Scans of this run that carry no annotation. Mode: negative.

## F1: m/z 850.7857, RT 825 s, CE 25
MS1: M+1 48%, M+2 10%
97.4786		1000
306.9211		314
732.9359		303
164.2696		250
153.7677		234
126.3254		215

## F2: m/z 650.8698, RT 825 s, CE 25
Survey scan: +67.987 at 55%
242.9443		1000
174.9545		904
310.9316		374
548.7453		220
110.1029		181
305.7607		179

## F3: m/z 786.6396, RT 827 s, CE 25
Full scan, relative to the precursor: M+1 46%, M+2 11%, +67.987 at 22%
337.3110		1000
786.6380		246
281.2495		103
174.0309		55

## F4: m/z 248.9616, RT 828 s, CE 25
112.9843		1000

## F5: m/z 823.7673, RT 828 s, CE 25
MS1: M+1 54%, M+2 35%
115.9195		1000
124.0866		482
338.3182		474
379.2470		474

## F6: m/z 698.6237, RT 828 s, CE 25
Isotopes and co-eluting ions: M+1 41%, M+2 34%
97.4752		1000
97.4809		810
679.9715		648
226.3463		590
559.9532		561
272.2487		509
141.7560		502
127.6133		459
106.6474		450

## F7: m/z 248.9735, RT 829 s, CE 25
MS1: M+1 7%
248.9730		1000
112.9843		21

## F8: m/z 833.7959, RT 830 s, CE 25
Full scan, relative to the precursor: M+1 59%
746.7603		1000
281.2490		525
734.7479		511
629.1913		488
180.9975		470
584.2117		457
242.8189		451
263.7845		420
245.2675		396

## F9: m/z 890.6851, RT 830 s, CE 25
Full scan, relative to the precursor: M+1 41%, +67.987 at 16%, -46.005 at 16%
255.2326		1000
830.6574		488
367.3578		435
227.2022		250
668.4171		226
339.1877		172
395.3857		172
254.1511		162
781.2903		161
165.1136		161
298.9236		160
229.0682		156
93.9868		155
85.9135		153

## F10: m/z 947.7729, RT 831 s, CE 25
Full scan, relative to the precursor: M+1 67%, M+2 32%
115.9195		1000
158.9745		812
100.9320		324
826.0225		171
921.2059		166
346.8210		156
162.0690		149

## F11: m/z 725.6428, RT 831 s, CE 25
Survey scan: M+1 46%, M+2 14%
580.8670		1000
188.8935		486
112.9844		478
141.0013		437

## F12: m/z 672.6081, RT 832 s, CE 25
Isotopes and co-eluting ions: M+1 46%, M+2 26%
288.8340		1000
485.0059		943
282.2364		922
325.9727		920
82.0622		878
119.1449		819
90.9226		769

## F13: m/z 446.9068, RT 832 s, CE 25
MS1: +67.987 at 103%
174.9552		1000
242.9434		318
89.1706		114
221.5163		104
342.1999		103

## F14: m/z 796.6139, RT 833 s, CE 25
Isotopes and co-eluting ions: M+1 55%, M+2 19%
115.9196		1000
158.9747		728
100.9316		458
676.1436		191
735.3551		163
160.8441		136

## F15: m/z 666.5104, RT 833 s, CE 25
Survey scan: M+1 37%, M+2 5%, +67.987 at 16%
241.2173		1000
152.9953		651
377.2103		513
78.9571		333
288.2921		304
395.2191		227
666.5037		226
514.4167		165
417.4686		153
400.8100		147
357.6688		141

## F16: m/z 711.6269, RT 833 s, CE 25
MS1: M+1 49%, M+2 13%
562.6506		1000
112.9842		995
363.1515		844
333.0142		828
324.8652		796
75.0090		716

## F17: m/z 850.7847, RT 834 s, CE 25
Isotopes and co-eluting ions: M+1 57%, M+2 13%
97.4752		1000
97.4820		645
487.6770		368
408.4384		356
203.6516		309
84.5483		299
226.9450		291

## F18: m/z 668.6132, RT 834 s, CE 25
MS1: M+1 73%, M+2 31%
97.4786		1000
603.7349		275
632.6400		260
270.3949		235
115.2223		215
215.4881		205

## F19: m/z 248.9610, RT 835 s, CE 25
112.9843		1000

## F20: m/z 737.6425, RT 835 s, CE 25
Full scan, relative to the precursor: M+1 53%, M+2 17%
354.7651		1000
367.0302		956
234.9737		938
522.7549		864

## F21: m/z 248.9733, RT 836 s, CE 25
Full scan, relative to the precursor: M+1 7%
248.9731		1000
112.9843		22

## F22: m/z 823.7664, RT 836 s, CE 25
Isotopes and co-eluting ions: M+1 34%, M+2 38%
97.4754		1000
97.4821		508
746.9696		354
297.6143		304
130.4432		296
83.0568		293
211.6350		283
461.4918		277

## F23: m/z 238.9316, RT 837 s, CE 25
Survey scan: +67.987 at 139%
102.9555		1000
112.9840		161
195.1379		147
113.0002		48

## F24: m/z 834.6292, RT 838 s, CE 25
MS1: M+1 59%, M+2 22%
115.9195		1000
158.9745		852
100.9323		324
716.6184		48
262.1402		43
286.2023		41
125.8777		38
227.9219		37
85.0734		36

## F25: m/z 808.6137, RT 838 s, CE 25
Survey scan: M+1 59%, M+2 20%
158.9745		1000
115.9194		969
100.9323		375
99.9240		46
509.4242		33
110.8461		33
294.0868		32
299.8279		30

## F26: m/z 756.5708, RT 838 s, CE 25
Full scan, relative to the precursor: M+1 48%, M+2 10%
80.9154		1000
78.9168		142
281.2480		97
650.5054		41
350.3578		40
87.0330		37
738.7081		36
465.8189		35

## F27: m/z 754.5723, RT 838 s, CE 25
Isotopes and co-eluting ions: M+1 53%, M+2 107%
78.9174		1000
692.3120		52
295.1341		48
613.1394		42
410.7500		39
97.9446		35

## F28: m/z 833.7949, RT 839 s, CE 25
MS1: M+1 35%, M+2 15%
746.7590		1000
112.1412		689
281.2469		655
767.1463		646
734.7607		588
700.6179		547
99.8631		539
110.0767		528

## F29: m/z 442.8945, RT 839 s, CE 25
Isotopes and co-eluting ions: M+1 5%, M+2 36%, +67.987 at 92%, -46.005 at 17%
102.9554		1000
112.9840		234
238.9312		207
230.0152		149

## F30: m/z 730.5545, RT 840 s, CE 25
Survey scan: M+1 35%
80.9154		1000
78.9174		123

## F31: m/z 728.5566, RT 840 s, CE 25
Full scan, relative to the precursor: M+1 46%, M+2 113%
78.9174		1000

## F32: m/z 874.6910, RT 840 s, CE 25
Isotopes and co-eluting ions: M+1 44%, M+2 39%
874.6957		1000
582.6362		245
819.1255		239
771.4207		236
148.1193		178

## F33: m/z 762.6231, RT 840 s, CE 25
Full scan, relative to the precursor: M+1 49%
112.9843		1000
716.6735		26
617.3348		22

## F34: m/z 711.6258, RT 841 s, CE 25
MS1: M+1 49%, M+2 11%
171.1629		1000
687.3054		987
81.9472		967
255.9176		934
78.8872		896
378.8153		868
158.8069		814
157.9222		793

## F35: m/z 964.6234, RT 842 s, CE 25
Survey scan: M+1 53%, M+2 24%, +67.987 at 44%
281.2486		1000
828.6485		450
367.3583		317
112.9845		59
564.4051		48
896.6396		48
716.4906		34
202.9994		29
600.4928		28
108.9775		27

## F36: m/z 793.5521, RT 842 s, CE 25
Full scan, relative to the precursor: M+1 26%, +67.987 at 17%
793.5461		1000
747.5537		791
103.9188		760
87.9236		401
701.5454		358
509.3162		239
115.9423		237
185.9484		234
704.5630		209
653.5247		195
685.5193		178
471.3496		172
347.2320		146
324.6599		145

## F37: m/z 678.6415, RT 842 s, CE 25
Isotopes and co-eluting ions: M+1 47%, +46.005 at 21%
97.4804		1000
97.4737		486
86.5584		240
149.2200		237

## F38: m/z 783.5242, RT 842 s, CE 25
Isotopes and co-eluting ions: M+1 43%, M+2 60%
783.5224		1000
103.9187		943
503.2841		565
149.9038		558
175.9199		553
386.1550		290
737.5110		283
738.5214		273
499.2877		265
691.5057		261
723.4977		186
774.2523		174
167.9266		169
122.8928		169
471.4962		165
452.0407		160
79.0364		157
659.3258		150
414.0779		147
168.8130		136
99.8766		129

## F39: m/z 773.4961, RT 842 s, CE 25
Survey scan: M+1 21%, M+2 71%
773.4944		1000
142.8751		616
125.8719		513
141.8672		219
103.9186		149
157.8618		138
125.1548		119
499.2855		117
670.4340		112
580.8765		106
503.2761		105
175.9213		96
172.1842		89

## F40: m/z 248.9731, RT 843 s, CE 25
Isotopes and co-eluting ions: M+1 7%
248.9731		1000
112.9843		24

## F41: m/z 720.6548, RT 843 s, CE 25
674.6345		1000
97.4800		645
97.4742		313
170.3432		229
716.6763		227
289.5116		223
422.6964		218
84.1738		202
277.4465		199

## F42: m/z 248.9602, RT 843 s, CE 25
112.9843		1000

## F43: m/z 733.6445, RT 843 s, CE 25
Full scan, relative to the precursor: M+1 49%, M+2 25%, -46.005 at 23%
84.0077		1000
80.9148		520
83.0230		447
648.6262		204
84.9743		160
173.1123		155
467.0334		147
179.1092		136

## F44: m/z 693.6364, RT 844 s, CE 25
530.2608		1000
542.5010		894
198.9860		840
93.0704		821
266.7683		796
343.1699		794
162.9975		781
84.9808		750

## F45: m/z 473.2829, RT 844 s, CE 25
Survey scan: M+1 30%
473.2809		1000
292.9427		50
115.9982		49
129.9555		48

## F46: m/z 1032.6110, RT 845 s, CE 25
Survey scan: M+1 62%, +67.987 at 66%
281.2485		1000
828.6489		636
112.9839		406
367.3588		298
652.1299		96
732.8961		84
85.0222		72

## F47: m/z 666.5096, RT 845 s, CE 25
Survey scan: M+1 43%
241.2168		1000
377.2098		456
288.2928		357
152.9950		316
666.5128		253
395.2192		173
188.1007		141
177.8870		141
224.1216		136
178.7825		129
105.1317		125
114.8850		124

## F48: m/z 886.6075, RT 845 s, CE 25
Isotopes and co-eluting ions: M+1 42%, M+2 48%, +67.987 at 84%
281.2488		1000
886.6039		343
367.3578		320
580.6415		224
580.7211		224
828.6515		173
840.7152		163
307.7007		126
112.9834		123
95.1065		111

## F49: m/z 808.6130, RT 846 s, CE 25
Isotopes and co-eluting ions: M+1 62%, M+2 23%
115.9194		1000
158.9746		936
100.9322		363
99.9240		27
116.9269		24

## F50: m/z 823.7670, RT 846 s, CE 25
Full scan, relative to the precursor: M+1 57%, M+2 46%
349.9078		1000
541.3882		978
388.2400		913
81.1072		893
384.2684		849
255.2539		832
641.1917		809
94.9800		767

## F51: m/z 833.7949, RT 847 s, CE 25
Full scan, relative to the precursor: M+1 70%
97.4786		1000
734.7584		357
260.3240		348
83.2197		275
163.3494		250
109.5594		240

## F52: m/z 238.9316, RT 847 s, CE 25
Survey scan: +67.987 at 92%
102.9555		1000
195.1380		83
196.9608		54
112.9844		53

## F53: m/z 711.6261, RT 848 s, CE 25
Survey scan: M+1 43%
97.4773		1000
441.8047		519
491.5122		460
161.0569		375
78.3229		373

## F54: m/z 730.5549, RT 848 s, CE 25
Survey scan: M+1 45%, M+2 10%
80.9154		1000
78.9168		133
714.1123		45
492.7381		39
564.5416		37
476.7722		32
537.0640		31
181.0199		27

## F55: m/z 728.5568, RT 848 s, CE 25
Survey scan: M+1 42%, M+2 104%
78.9174		1000
281.2477		43
463.7449		36
596.8665		36
505.9387		33
151.1272		29

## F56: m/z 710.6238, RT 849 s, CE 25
580.8480		1000
580.9308		411
424.2964		333
396.7099		294
281.7014		282
127.8445		279

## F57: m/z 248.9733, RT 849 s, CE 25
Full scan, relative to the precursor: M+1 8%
248.9731		1000
112.9843		20

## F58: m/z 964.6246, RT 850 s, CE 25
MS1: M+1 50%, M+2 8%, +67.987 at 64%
281.2485		1000
828.6477		434
367.3589		190
112.9845		161
226.2652		146
892.8125		139
462.3486		135

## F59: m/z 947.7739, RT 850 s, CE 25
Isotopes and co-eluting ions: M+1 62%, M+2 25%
115.9194		1000
158.9742		849
100.9317		356
356.3900		147
300.0492		131
287.1833		131
302.2462		121
83.0167		113

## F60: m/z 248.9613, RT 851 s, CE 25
112.9844		1000

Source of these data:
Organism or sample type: Homo sapiens
MS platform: Thermo Q Exactive Orbitrap
Run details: extract: methanol-chloroform lipid extraction; medium: DMEM with 10% fetal bovine serum; material: renal cancer cells; method: negative ion mode; genotype: STBD1 knockdown (shSTBD1); strain: RCC4
Study: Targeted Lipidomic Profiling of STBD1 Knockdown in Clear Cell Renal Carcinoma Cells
